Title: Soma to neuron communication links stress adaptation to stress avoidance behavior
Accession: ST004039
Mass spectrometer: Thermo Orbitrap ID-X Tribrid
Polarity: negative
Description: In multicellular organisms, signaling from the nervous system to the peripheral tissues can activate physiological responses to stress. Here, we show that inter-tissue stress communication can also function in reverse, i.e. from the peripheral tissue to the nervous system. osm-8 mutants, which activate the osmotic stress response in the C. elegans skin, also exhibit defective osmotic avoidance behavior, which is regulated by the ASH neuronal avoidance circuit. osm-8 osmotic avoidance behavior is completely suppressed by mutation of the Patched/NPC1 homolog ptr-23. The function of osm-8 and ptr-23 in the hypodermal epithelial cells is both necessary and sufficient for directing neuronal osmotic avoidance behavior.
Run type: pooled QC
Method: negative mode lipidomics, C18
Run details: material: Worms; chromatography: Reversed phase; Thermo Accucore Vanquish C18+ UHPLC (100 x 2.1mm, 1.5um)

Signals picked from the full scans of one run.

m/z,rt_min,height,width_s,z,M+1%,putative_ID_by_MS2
784.5852,16.72,7.0e5,8,1,47,PE 39:2; C44H84NO8P [M-H]-
666.5393,16.75,9.3e5,12,1,26,
744.5905,16.75,6.9e5,8,1,40,
758.5694,16.77,3.7e6,9,1,48,PE 37:1; C42H82NO8P [M-H]-
858.6662,16.80,3.2e6,6,1,55,C48H92NO11-
754.5747,16.80,2.8e6,8,1,46,C43H81NO7P-
812.5776,16.80,8.9e5,12,1,55,
730.5751,16.82,5.2e7,8,1,45,
1462.1578,16.82,1.8e6,8,1,88,C82H163N2O14P2-
668.5832,16.82,7.0e5,8,1,54,C40H78NO6-
875.6843,16.85,6.7e6,9,1,54,
529.4622,16.85,1.4e6,8,1,41,
784.5852,16.90,1.6e6,8,1,52,PE 39:2; C44H84NO8P [M-H]-
599.5254,16.93,2.3e6,8,1,39,
715.5513,16.93,7.1e5,8,-,-,
743.6067,16.93,4.3e5,8,1,53,C42H85N2O6P [M-H]-
890.6926,16.95,2.9e6,6,1,55,C49H96NO12-
830.6711,16.95,7.8e5,6,1,50,C47H92NO10-
691.5512,16.95,7.3e5,11,1,42,
756.5903,17.00,3.8e6,8,1,48,
716.5589,17.00,1.6e6,8,1,47,C40H79NO7P-
682.5985,17.00,1.4e6,6,1,47,C41H80NO6-
907.7108,17.00,7.2e5,9,1,60,C49H100N2O10P-
622.5774,17.00,4.3e5,6,-,-,C39H77NO4 [M-H]-
679.5512,17.03,1.7e6,12,1,49,
773.6167,17.05,5.2e5,6,1,48,C43H87N2O7P [M-H]-
640.5881,17.05,5.1e5,8,1,42,
859.6898,17.10,6.7e5,8,-,-,C48H96N2O8P-
423.4204,17.13,1.2e6,6,1,30,
703.5512,17.13,9.7e5,6,1,48,
653.5358,17.13,6.6e5,12,1,37,
772.5852,17.15,6.0e6,6,1,49,
769.3505,17.15,3.1e6,6,1,35,
742.5748,17.18,1.0e7,8,1,47,
766.3759,17.18,4.4e6,8,1,34,
872.6818,17.18,2.6e6,6,1,56,C49H94NO11-
718.5748,17.18,1.7e6,6,1,44,
824.5777,17.18,4.0e5,8,1,46,
652.5882,17.20,6.8e6,8,1,42,
1366.1597,17.20,1.2e6,6,1,77,
